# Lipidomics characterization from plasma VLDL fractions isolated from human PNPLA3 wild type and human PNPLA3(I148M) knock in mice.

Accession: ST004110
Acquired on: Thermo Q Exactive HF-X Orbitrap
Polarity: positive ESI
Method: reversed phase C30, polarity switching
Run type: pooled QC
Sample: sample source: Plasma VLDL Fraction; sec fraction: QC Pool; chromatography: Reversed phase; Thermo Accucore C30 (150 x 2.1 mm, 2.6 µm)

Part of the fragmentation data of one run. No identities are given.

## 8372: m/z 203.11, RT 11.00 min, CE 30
**Big peaks, over 20%** 68.17 / 98.82 / 68.22 / 63.24 / 174.48 / 62.95 / 80.75 / 183.84 / 71.00 / 71.04 / 92.91 / 66.69 / 66.32 / 90.27 / 142.59 / 61.52 / 153.27

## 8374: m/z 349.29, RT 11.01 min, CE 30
**Big peaks, over 20%** 301.49 / 194.15 / 97.92 / 91.49 / 255.56 / 123.30 / 70.99 / 54.24 / 56.95 / 55.08 / 84.55
**Mid-size peaks, 5 to 20%** 114.70 / 65.44 / 65.45 / 58.42 / 137.25 / 58.19 / 63.03

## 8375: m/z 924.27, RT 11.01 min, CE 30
**Big peaks, over 20%** 301.48 / 301.50 / 408.07 / 153.90 / 437.14 / 256.24 / 215.75 / 249.81 / 106.82 / 68.84 / 143.50 / 211.50 / 77.97 / 151.70 / 95.80 / 192.54 / 69.38 / 106.69

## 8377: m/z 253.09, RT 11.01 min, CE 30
**Big peaks, over 20%** 224.08 / 224.07 / 65.14 / 73.65 / 70.61 / 147.78 / 80.39 / 65.11 / 111.69 / 65.08 / 62.57 / 56.66 / 76.91 / 77.04 / 91.11 / 127.99 / 54.82

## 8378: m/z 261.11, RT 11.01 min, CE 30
**Big peaks, over 20%** 70.60 / 67.77 / 67.68 / 146.51 / 70.58 / 76.92 / 83.96 / 65.07 / 111.97 / 71.53 / 52.64 / 65.12 / 65.10 / 84.08 / 63.41 / 57.43 / 84.96

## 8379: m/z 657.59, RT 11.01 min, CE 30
**Big peaks, over 20%** 225.58 / 225.59 / 248.87 / 201.89 / 170.44 / 526.94 / 408.29 / 502.24 / 112.74 / 115.19 / 278.64 / 73.53 / 545.96 / 604.82 / 278.43 / 71.23 / 160.01 / 136.13

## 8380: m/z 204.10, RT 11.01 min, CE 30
**Big peaks, over 20%** 92.49 / 127.30 / 195.95 / 100.41 / 146.07 / 80.46 / 173.63 / 103.89 / 60.77 / 60.75 / 89.23 / 73.76 / 141.15 / 65.13 / 56.67 / 127.98 / 61.45 / 61.01

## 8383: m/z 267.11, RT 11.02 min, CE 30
**Big peaks, over 20%** 222.42 / 191.89 / 140.59 / 79.65 / 205.98 / 62.97 / 62.88
**Mid-size peaks, 5 to 20%** 96.54 / 65.55 / 90.70 / 123.34 / 51.51 / 62.31 / 79.75 / 50.15 / 62.03 / 65.47

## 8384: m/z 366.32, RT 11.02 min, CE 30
**Big peaks, over 20%** 222.79 / 301.49 / 68.10 / 353.03 / 74.00 / 206.34 / 124.34 / 291.24 / 196.71 / 103.77 / 159.29 / 214.65 / 236.09 / 108.78 / 60.51 / 173.62 / 210.91 / 108.37

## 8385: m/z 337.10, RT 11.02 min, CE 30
**Big peaks, over 20%** 301.48 / 56.43 / 62.83 / 110.01 / 53.81 / 65.35 / 203.38 / 172.85 / 298.29 / 138.06 / 70.96 / 223.35 / 83.32 / 119.60 / 142.70 / 186.28 / 63.08 / 60.45

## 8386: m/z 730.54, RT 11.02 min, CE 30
**Big peaks, over 20%** 224.24 / 224.26 / 134.30 / 147.44 / 379.51 / 464.48 / 65.38 / 68.15 / 62.85 / 420.76 / 108.71 / 475.75 / 125.40 / 102.10 / 352.98 / 65.36 / 77.24 / 119.03

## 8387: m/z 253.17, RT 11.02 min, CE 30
**Big peaks, over 20%** 224.24 / 224.23 / 103.70 / 106.62 / 178.10 / 224.26 / 94.03 / 51.74 / 63.39 / 102.15 / 69.78 / 73.77 / 61.80 / 50.84 / 241.95 / 130.58 / 61.01 / 88.64

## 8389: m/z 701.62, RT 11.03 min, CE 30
**Big peaks, over 20%** 221.70 / 221.71 / 301.49 / 301.48 / 243.86 / 107.63 / 68.24 / 104.56 / 82.17 / 74.15 / 67.05 / 164.09 / 71.07 / 199.21 / 224.10 / 102.10 / 113.39 / 65.53

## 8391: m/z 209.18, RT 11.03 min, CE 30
**Big peaks, over 20%** 133.43 / 53.70 / 62.90 / 53.80 / 66.91 / 92.63 / 140.08 / 65.43 / 53.13 / 102.67 / 65.57

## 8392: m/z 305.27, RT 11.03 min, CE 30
**Big peaks, over 20%** 223.61 / 301.49 / 70.82 / 89.90 / 286.55 / 246.08 / 84.22 / 66.99 / 160.91 / 115.26 / 92.56 / 56.43 / 59.39 / 60.80

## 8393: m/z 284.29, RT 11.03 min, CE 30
**Big peaks, over 20%** 223.61 / 223.60 / 63.44 / 63.44 / 89.32 / 68.75 / 66.00 / 80.41 / 68.35 / 71.62 / 78.19 / 55.79 / 51.73 / 68.72

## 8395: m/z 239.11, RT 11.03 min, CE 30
**Big peaks, over 20%** 222.92 / 68.17 / 234.95 / 64.65 / 95.57 / 181.86 / 53.87 / 152.58 / 130.79 / 55.64 / 95.04 / 79.91 / 93.22 / 66.96 / 63.43

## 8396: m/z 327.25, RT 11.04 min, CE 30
**Big peaks, over 20%** 221.38 / 301.48
**Mid-size peaks, 5 to 20%** 111.07 / 290.02 / 60.57 / 93.85 / 65.50 / 152.10 / 60.91 / 88.63 / 119.04 / 55.21 / 74.99 / 134.81 / 193.97 / 111.17 / 288.22 / 94.90

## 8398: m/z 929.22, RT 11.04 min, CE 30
**Big peaks, over 20%** 225.30 / 301.49 / 65.34 / 92.96 / 715.10 / 88.39 / 773.98 / 68.05 / 585.23 / 562.40 / 696.11 / 225.46 / 368.00 / 514.59 / 316.97 / 107.73 / 196.20 / 142.97

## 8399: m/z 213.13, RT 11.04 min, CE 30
**Big peaks, over 20%** 81.46 / 78.20 / 87.24 / 77.91 / 65.88 / 117.00 / 85.19 / 65.90 / 56.49 / 68.79 / 60.20 / 53.05 / 65.98 / 73.82 / 65.99 / 119.58 / 64.86 / 68.70

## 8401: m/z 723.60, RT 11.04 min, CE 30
**Big peaks, over 20%** 221.12 / 301.49
**Mid-size peaks, 5 to 20%** 53.43 / 219.53 / 63.07 / 426.71 / 60.16 / 164.85 / 74.82 / 93.88 / 68.31 / 74.53 / 74.21 / 65.57 / 66.91 / 71.24 / 103.02 / 63.02

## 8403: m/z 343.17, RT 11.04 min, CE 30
**Big peaks, over 20%** 225.65 / 155.00 / 140.99 / 296.17 / 97.22 / 305.26 / 96.77 / 196.98 / 246.31 / 249.13 / 197.77 / 78.51 / 224.22 / 51.94 / 65.37

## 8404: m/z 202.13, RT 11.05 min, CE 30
**Big peaks, over 20%** 70.85 / 68.06 / 57.66 / 50.07 / 60.35 / 96.74 / 73.94 / 77.15 / 65.30 / 67.99 / 65.29 / 55.78 / 51.46 / 65.46 / 56.48 / 62.76

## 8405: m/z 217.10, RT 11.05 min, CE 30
**Big peaks, over 20%** 74.42 / 95.63 / 71.58 / 168.33 / 103.10 / 74.87 / 66.01 / 68.69 / 58.66 / 71.17 / 71.92 / 139.39 / 142.97 / 79.97 / 79.63 / 60.56 / 51.46 / 117.61

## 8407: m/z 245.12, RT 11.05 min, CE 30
**Big peaks, over 20%** 225.26 / 68.15 / 68.08 / 198.36 / 68.13 / 65.41 / 232.30 / 77.31 / 110.31 / 77.31 / 53.77 / 65.43 / 80.74 / 65.45 / 86.94 / 62.89 / 51.55 / 102.17

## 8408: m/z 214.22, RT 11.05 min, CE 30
**Big peaks, over 20%** 85.21 / 62.97 / 195.32 / 71.13 / 68.17 / 68.30 / 159.94 / 116.24 / 92.97 / 65.40 / 65.49 / 198.49 / 159.31 / 68.28 / 92.46 / 121.97 / 76.29 / 137.14

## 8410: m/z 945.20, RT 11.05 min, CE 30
**Big peaks, over 20%** 222.43 / 70.99 / 301.49 / 739.43 / 317.03 / 319.09 / 68.10 / 578.68 / 426.98 / 757.55 / 70.96 / 89.13 / 85.64 / 103.24 / 78.77 / 239.12 / 65.38 / 114.90

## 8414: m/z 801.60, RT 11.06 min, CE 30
**Big peaks, over 20%** 224.95 / 741.91 / 74.72 / 62.19 / 125.03 / 555.22 / 60.51 / 276.85 / 194.60 / 62.93 / 74.01 / 74.01 / 106.46 / 61.69 / 205.71 / 60.43 / 65.38 / 215.35

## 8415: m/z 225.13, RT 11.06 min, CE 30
**Big peaks, over 20%** 221.14 / 221.15 / 68.27 / 68.19 / 62.93 / 71.17 / 66.20 / 138.22 / 103.86 / 101.18 / 71.17 / 74.21 / 77.38 / 97.52 / 108.08 / 55.48 / 92.83 / 71.14

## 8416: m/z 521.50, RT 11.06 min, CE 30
**Big peaks, over 20%** 223.80 / 223.82 / 459.92 / 472.49 / 204.05 / 109.82 / 109.06 / 59.27 / 88.53 / 85.50 / 326.74 / 85.65 / 60.47 / 77.40 / 64.42 / 77.27 / 65.79 / 99.77
